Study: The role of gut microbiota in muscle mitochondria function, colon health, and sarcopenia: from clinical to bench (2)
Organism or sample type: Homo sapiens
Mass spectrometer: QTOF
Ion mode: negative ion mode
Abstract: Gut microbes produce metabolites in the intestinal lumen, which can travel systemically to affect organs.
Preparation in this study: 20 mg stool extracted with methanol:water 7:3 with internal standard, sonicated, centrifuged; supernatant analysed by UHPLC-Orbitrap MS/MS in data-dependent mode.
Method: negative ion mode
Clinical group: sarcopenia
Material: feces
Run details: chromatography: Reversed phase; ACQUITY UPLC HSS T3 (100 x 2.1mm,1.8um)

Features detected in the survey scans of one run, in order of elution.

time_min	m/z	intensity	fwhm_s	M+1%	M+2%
1.13	297.074	4.1e2	7	-	-
1.13	163.041	4.1e2	2	-	-
1.13	238.073	3.7e2	6	-	-
1.13	983.992	3.2e2	3	-	-
1.14	292.103	1.0e3	3	-	-
1.14	116.054	9.3e2	2	-	-
1.14	260.023	8.1e2	3	-	-
1.14	217.072	6.2e2	5	-	-
1.14	475.121	5.7e2	5	-	-
1.14	142.051	3.9e2	2	-	-
1.14	461.098	3.7e2	2	-	-
1.14	177.040	2.8e2	7	-	-
1.14	281.037	7.3e2	2	-	-
1.14	168.066	7.1e2	2	-	-
1.15	401.957	4.8e2	2	-	-
1.15	232.083	3.8e2	4	-	-
1.15	129.056	2.9e2	4	-	-
1.16	337.045	4.9e2	3	-	-
1.16	403.134	3.9e2	3	-	-
1.16	178.037	2.9e2	3	-	-
1.17	173.082	8.3e2	3	-	-
1.17	332.019	7.9e2	3	-	-
1.17	287.077	5.7e2	6	-	-
1.17	206.996	5.1e2	4	-	-
1.17	309.945	4.7e2	3	-	-
1.17	200.056	4.2e2	3	-	-
1.18	279.015	9.4e2	3	-	-
1.18	244.044	9.1e2	4	-	-
1.18	323.901	8.7e2	3	-	-
1.18	174.077	6.1e2	4	-	-
1.18	350.102	5.2e2	2	-	-
1.18	287.926	4.8e2	3	-	-
1.18	95.051	4.0e2	2	-	-
1.18	219.022	3.8e2	2	-	-
1.18	345.178	3.7e2	3	-	-
1.18	191.002	3.6e2	4	-	-
1.18	261.098	2.9e2	7	-	-
1.18	317.056	2.5e2	2	-	-
1.19	341.121	1.4e3	3	-	-
1.19	323.053	8.9e2	3	-	-
1.19	217.025	8.7e2	4	-	-
1.19	447.150	7.2e2	2	-	-
1.19	350.072	6.4e2	3	-	-
1.19	437.165	5.2e2	4	-	-
1.19	292.925	4.1e2	3	-	-
1.19	259.129	4.1e2	6	-	-
1.19	241.070	4.0e2	3	-	-
1.19	357.089	3.3e2	2	-	-
1.19	420.082	3.2e2	2	-	-
1.19	455.053	3.1e2	2	-	-
1.19	113.025	1.4e3	8	-	-
1.19	186.077	7.7e2	4	-	-
1.19	85.066	6.9e2	3	-	-
1.19	184.062	6.5e2	2	-	-
1.19	81.035	4.9e2	3	-	-
1.20	412.060	4.0e2	2	-	-
1.20	290.929	4.0e2	2	-	-
1.21	220.990	6.5e2	4	-	-
1.21	334.028	4.7e2	4	-	-
1.21	156.067	4.3e2	4	-	-
1.21	173.046	3.7e2	6	-	-
1.21	187.860	3.3e2	4	-	-
1.22	231.098	4.8e2	4	-	-
1.22	303.099	3.2e2	4	-	-
1.23	222.991	6.2e2	7	-	-
1.24	265.078	7.5e2	3	-	-
1.24	120.038	5.7e2	4	-	-
1.24	384.934	3.3e2	25	-	-
1.24	194.967	2.5e2	2	-	-
1.24	133.051	1.2e3	4	-	-
1.24	296.007	7.9e2	2	-	-
1.24	291.984	6.7e2	5	-	-
1.24	206.022	6.4e2	5	-	-
1.24	261.053	6.2e2	3	-	-
1.24	249.903	4.8e2	4	-	-
1.24	256.960	4.4e2	3	-	-
1.24	147.977	4.4e2	3	-	-
1.24	164.058	3.9e2	4	-	-
1.24	81.954	2.6e2	2	-	-
1.25	285.880	1.1e3	4	-	-
1.25	240.994	1.0e3	4	-	-
1.25	221.988	7.8e2	5	-	-
1.25	281.855	7.3e2	3	-	-
1.25	271.924	5.4e2	4	-	-
1.25	175.971	3.6e2	3	-	-
1.25	151.887	3.5e2	13	-	-
1.25	157.863	2.7e2	5	-	-
1.26	279.857	1.3e3	4	-	-
1.26	147.067	7.3e2	8	-	-
1.26	73.030	4.7e2	3	-	-
1.26	219.012	3.4e2	3	-	-
1.27	243.881	1.1e3	4	-	-
1.27	210.940	5.2e2	5	-	-
1.27	102.056	4.1e2	4	-	-
1.27	144.066	2.8e2	2	-	-
1.27	87.926	2.7e2	4	-	-
1.28	224.056	4.3e2	6	-	-
1.29	254.070	7.1e2	2	-	-
1.29	393.893	3.1e2	16	-	-
1.29	222.041	7.6e2	4	-	-
1.29	267.073	6.9e2	3	-	-
1.30	153.032	4.7e2	2	-	-
1.30	259.816	4.5e2	19	-	-
1.31	160.040	2.6e2	3	-	-
1.32	282.083	8.2e2	4	-	-
1.32	340.151	3.7e2	3	-	-
1.32	359.157	3.1e2	3	-	-
1.33	138.020	8.5e2	5	-	-
1.33	156.067	5.3e2	3	-	-
1.33	59.015	4.0e2	26	-	-
1.33	124.891	2.5e2	5	-	-
1.34	94.030	1.1e3	4	-	-
1.34	180.830	3.3e2	7	-	-
1.35	145.051	3.5e2	11	-	-
1.35	119.947	2.8e2	5	-	-
1.35	983.991	2.4e2	4	-	-
1.36	271.913	6.4e2	6	-	-
1.36	514.891	3.3e2	6	-	-
1.36	146.046	3.0e2	3	-	-
1.37	201.835	3.7e2	3	-	-
1.38	186.883	3.7e2	6	-	-
1.39	181.036	3.5e2	3	-	-
1.39	227.904	7.6e2	6	-	-
1.39	167.909	3.1e2	10	-	-
1.39	1036.993	2.7e2	4	-	-
1.40	229.902	4.5e2	3	-	-
1.41	179.038	8.7e2	6	-	-
1.42	157.863	3.6e2	9	-	-
1.42	185.876	3.3e2	13	-	-
1.42	216.909	2.8e2	6	-	-
1.42	198.907	2.7e2	5	-	-
1.43	144.066	6.0e2	5	-	-
1.43	215.140	4.2e2	8	-	-
1.44	251.078	7.6e2	4	-	-
1.44	247.840	2.9e2	9	-	-
1.45	186.856	4.7e2	61	-	-
1.45	113.061	4.2e2	6	-	-
1.45	85.030	2.9e2	3	-	-
1.46	321.904	9.6e2	5	-	-
1.46	285.928	5.1e2	5	-	-
1.46	323.901	3.6e2	3	-	-
1.47	243.899	5.5e2	3	-	-
1.47	495.170	3.6e2	4	-	-
1.47	241.070	3.3e2	3	-	-
1.47	302.135	3.0e2	2	-	-
1.48	319.908	1.2e3	5	-	-
1.48	180.053	1.1e3	5	-	-
1.48	181.839	3.8e2	13	-	-
1.48	217.025	3.7e2	3	-	-
1.49	283.931	7.9e2	4	-	-
1.49	146.939	3.9e2	6	-	-
1.49	89.025	3.3e2	4	-	-
1.49	194.049	1.3e3	6	-	-
1.49	279.015	4.8e2	6	-	-
1.49	195.768	3.9e2	5	-	-
1.50	349.113	1.0e3	5	-	-
1.50	266.089	3.3e2	4	-	-
1.50	377.980	3.1e2	9	-	-
1.51	413.956	5.9e2	7	-	-
1.51	327.067	4.8e2	7	-	-
1.51	415.954	3.8e2	3	-	-
1.51	363.941	2.8e2	5	-	-
1.52	180.831	2.9e2	5	-	-
1.53	259.082	4.1e2	5	-	-
1.54	255.859	4.7e2	7	-	-
1.54	182.044	4.2e2	8	-	-
1.54	202.861	6.9e2	5	-	-
1.54	277.904	5.2e2	6	-	-
1.54	492.182	5.1e2	5	-	-
1.54	241.927	4.4e2	5	-	-
1.54	307.916	3.8e2	2	-	-
1.54	331.960	3.2e2	2	-	-
1.55	239.931	1.1e3	5	-	-
1.55	200.863	1.0e3	5	-	-
1.55	219.881	4.0e2	3	-	-
1.55	271.939	3.7e2	2	-	-
1.56	275.908	6.8e2	5	-	-
1.56	263.975	4.9e2	4	-	-
1.56	182.897	4.2e2	3	-	-
1.56	156.067	3.2e2	3	-	-
1.57	245.114	3.6e2	5	-	-
1.57	101.025	3.0e2	9	-	-
1.59	188.093	7.8e2	6	-	-
1.59	217.119	3.7e2	5	-	-
1.60	197.903	5.9e2	39	-	-
1.60	121.029	4.3e2	31	-	-
1.60	393.893	3.4e2	10	-	-
1.60	245.868	2.8e2	3	-	-
1.60	341.064	2.5e2	3	-	-
1.61	177.845	9.7e2	29	-	-
1.61	305.087	4.1e2	2	-	-
1.63	332.146	4.5e2	4	-	-
1.63	185.875	4.0e2	30	-	-
1.63	119.947	2.8e2	12	-	-
1.64	177.023	4.2e2	3	-	-
1.64	267.942	3.9e2	7	-	-
1.64	151.887	3.4e2	11	-	-
1.64	189.858	3.4e2	28	-	-
1.64	130.943	5.7e2	59	-	-
1.64	193.815	3.5e2	3	-	-
1.65	176.837	1.1e3	165	-	-
1.65	124.891	4.1e2	47	-	-
1.66	374.156	3.4e2	9	-	-
1.66	207.967	3.0e2	3	-	-
1.67	103.920	1.1e3	104	-	-
1.67	291.988	6.1e2	73	-	-
1.67	210.900	5.2e2	30	-	-
1.67	181.839	3.8e2	13	-	-
1.67	258.145	3.8e2	6	-	-
1.67	167.882	3.5e2	29	-	-
1.67	186.883	3.1e2	10	-	-
1.67	254.949	3.0e2	5	-	-
1.67	227.931	2.6e2	5	-	-
1.69	146.939	3.7e2	17	-	-
1.69	208.930	3.2e2	3	-	-
1.70	134.047	3.4e2	3	-	-
1.71	255.899	4.1e2	3	-	-
1.71	144.067	3.6e2	3	-	-
1.72	201.124	5.6e2	5	-	-
1.72	267.937	3.6e2	7	-	-
1.72	180.831	3.4e2	11	-	-
1.72	113.025	3.3e2	3	-	-
1.72	121.923	3.3e2	26	-	-
1.73	291.877	4.0e2	2	-	-
1.73	193.816	3.4e2	6	-	-
1.73	293.874	3.3e2	3	-	-
1.73	325.070	8.3e2	4	-	-
1.73	241.920	4.7e2	4	-	-
1.73	377.980	3.8e2	3	-	-
1.73	250.982	3.5e2	4	-	-
1.73	257.897	2.8e2	2	-	-
1.74	195.933	5.3e2	25	-	-
1.74	157.863	3.8e2	16	-	-
1.74	162.809	3.4e2	5	-	-
1.74	327.068	2.7e2	2	-	-
1.75	231.135	5.3e2	6	-	-
1.76	217.119	5.7e2	6	-	-
1.76	611.135	3.6e2	3	-	-
1.77	99.009	2.8e2	4	-	-
1.78	244.130	4.2e2	13	-	-
1.78	173.962	3.0e2	6	-	-
1.78	119.947	2.9e2	4	-	-
1.79	201.835	3.4e2	7	-	-
1.80	122.894	1.2e3	76	-	-
1.80	246.075	7.4e2	4	-	-
1.80	249.049	7.4e2	4	-	-
1.80	123.902	5.7e2	4	-	-
1.80	367.004	5.4e2	4	-	-
1.80	337.025	4.4e2	4	-	-
1.80	328.010	4.0e2	3	-	-
1.80	315.956	3.6e2	2	-	-
1.80	1036.992	3.1e2	2	-	-
1.81	284.021	1.2e3	4	-	-
1.81	103.055	1.0e3	3	-	-
1.81	222.034	8.2e2	4	-	-
1.81	480.028	7.6e2	3	-	-
1.81	254.975	7.2e2	4	-	-
1.81	326.910	5.3e2	2	-	-
1.81	351.132	5.1e2	2	-	-
1.81	324.913	4.7e2	3	-	-
1.81	149.918	4.4e2	7	-	-
1.81	309.109	3.8e2	3	-	-
1.81	87.926	2.3e2	4	-	-
1.82	279.019	6.7e2	3	-	-
1.82	322.060	4.6e2	4	-	-
1.82	281.248	4.5e2	92	-	-
1.82	300.990	4.4e2	3	-	-
1.82	325.034	4.1e2	3	-	-
1.82	259.816	3.4e2	16	-	-
1.83	145.862	4.8e2	73	-	-
1.83	121.923	4.7e2	14	-	-
1.83	151.887	3.4e2	8	-	-
1.84	514.892	3.0e2	9	-	-
1.85	165.020	7.2e2	13	-	-
1.86	243.897	7.8e2	85	-	-
1.86	365.135	3.3e2	2	-	-
1.86	318.166	3.2e2	2	-	-
1.87	187.108	1.1e3	5	-	-
1.87	227.904	5.2e2	31	-	-
1.88	289.092	1.2e3	3	-	-
1.88	173.082	1.1e3	4	-	-
1.88	241.083	9.1e2	4	-	-
1.88	277.059	6.3e2	3	-	-
1.88	365.946	5.5e2	2	-	-
1.88	241.920	4.8e2	4	-	-
1.88	166.865	3.2e2	5	-	-
1.88	413.956	3.2e2	2	-	-
1.88	117.056	1.2e3	4	-	-
1.88	325.069	7.1e2	4	-	-
1.88	231.134	5.8e2	6	-	-
1.88	179.036	4.6e2	6	-	-
1.88	360.176	3.2e2	2	-	-
1.89	316.152	3.4e2	3	-	-
1.89	151.887	2.3e2	5	-	-
1.90	170.884	6.2e2	108	-	-
1.90	240.051	3.9e2	5	-	-
1.91	201.124	7.0e2	5	-	-
1.91	384.934	3.6e2	50	-	-
1.92	258.044	8.6e2	5	-	-
1.92	595.140	4.4e2	2	-	-
1.92	157.863	3.8e2	5	-	-
1.92	267.938	3.1e2	5	-	-
1.93	201.889	9.6e2	60	-	-
1.94	165.913	8.6e2	60	-	-
1.94	173.045	3.0e2	3	-	-
1.94	207.967	2.6e2	7	-	-
1.95	245.895	5.4e2	39	-	-
1.95	167.909	4.1e2	38	-	-
1.96	203.886	6.0e2	60	-	-
1.97	225.929	1.2e3	102	-	-
1.97	183.065	3.4e2	3	-	-
1.98	357.077	3.7e2	7	-	-
1.98	245.113	8.5e2	4	-	-
1.98	258.146	6.7e2	5	-	-
2.00	180.067	5.2e2	6	-	-
2.00	245.893	3.9e2	4	-	-
2.01	478.172	8.4e2	4	-	-
2.01	229.155	6.0e2	3	-	-
2.01	225.088	4.8e2	2	-	-
2.01	130.088	4.1e2	5	-	-
2.01	254.949	3.2e2	11	-	-
2.02	184.884	5.0e2	98	-	-
2.02	144.045	5.0e2	6	-	-
2.02	161.082	3.9e2	4	-	-
2.02	167.882	3.5e2	12	-	-
2.03	158.082	1.3e3	3	-	-
2.03	279.233	2.6e2	4	-	-
2.03	109.041	8.1e2	2	-	-
2.03	330.167	7.1e2	3	-	-
2.03	250.981	3.4e2	3	-	-
2.03	119.037	2.8e2	8	-	-
2.05	146.083	4.6e2	2	-	-
2.05	189.858	4.2e2	44	-	-
2.05	316.150	3.9e2	3	-	-
2.05	214.880	3.3e2	8	-	-
2.06	306.990	3.4e2	2	-	-
2.06	186.883	3.3e2	22	-	-
2.07	223.847	8.5e2	106	-	-
2.07	245.895	4.8e2	54	-	-
2.08	346.161	7.4e2	4	-	-
2.08	206.997	4.1e2	3	-	-
2.10	181.839	4.0e2	77	-	-
2.12	147.067	1.3e3	4	-	-
2.13	245.114	1.2e3	4	-	-
2.13	227.103	5.1e2	3	-	-
2.13	97.960	3.5e2	35	-	-
2.13	1036.990	2.7e2	5	-	-
2.14	214.880	3.9e2	24	-	-
2.14	227.931	3.6e2	20	-	-
2.15	316.151	8.4e2	4	-	-
2.16	285.054	4.6e2	3	-	-
2.17	373.172	5.9e2	12	-	-
2.17	210.900	5.1e2	70	-	-
2.17	193.054	4.9e2	5	-	-
2.17	955.969	2.5e2	6	-	-
2.18	117.056	6.3e2	6	-	-
2.18	393.893	3.5e2	31	-	-
2.18	121.029	3.1e2	2	-	-
2.19	222.830	7.9e2	125	-	-
2.19	331.096	5.1e2	2	-	-
2.19	185.875	3.7e2	2	-	-
2.19	346.161	3.5e2	3	-	-
2.19	617.215	3.0e2	4	-	-
2.22	189.076	5.1e2	2	-	-
2.22	99.045	3.9e2	16	-	-
2.23	179.841	9.1e2	67	-	-
2.23	253.119	2.8e2	2	-	-
2.23	514.891	2.7e2	4	-	-
2.23	208.064	9.2e2	7	-	-
2.23	661.206	5.4e2	6	-	-
2.23	166.866	2.6e2	6	-	-
2.24	186.023	4.2e2	3	-	-
2.25	168.887	9.4e2	73	-	-
2.25	142.033	5.6e2	3	-	-
2.25	185.875	3.9e2	16	-	-
2.25	297.109	3.6e2	2	-	-
2.26	187.861	6.1e2	149	-	-
2.26	344.181	5.1e2	3	-	-
2.26	124.891	3.0e2	6	-	-
2.26	201.025	2.6e2	3	-	-
2.27	160.041	5.9e2	4	-	-
2.27	374.155	5.6e2	3	-	-
2.27	227.140	4.0e2	12	-	-
2.27	115.041	4.8e2	9	-	-
2.27	157.863	4.6e2	41	-	-
2.27	346.162	4.0e2	4	-	-
2.28	360.177	4.3e2	3	-	-
2.28	119.947	3.6e2	15	-	-
2.28	285.947	3.4e2	2	-	-
2.28	1036.992	2.6e2	6	-	-
2.29	267.939	3.1e2	5	-	-
2.30	158.082	3.3e2	2	-	-
2.31	138.056	1.0e3	3	-	-
2.31	198.907	4.5e2	48	-	-
2.31	981.016	3.9e2	234	-	-
2.31	159.066	3.3e2	14	-	-
2.32	180.029	1.0e3	3	-	-
2.32	303.181	6.9e2	4	-	-
2.33	119.037	2.8e2	3	-	-
2.34	259.130	1.2e3	3	-	-
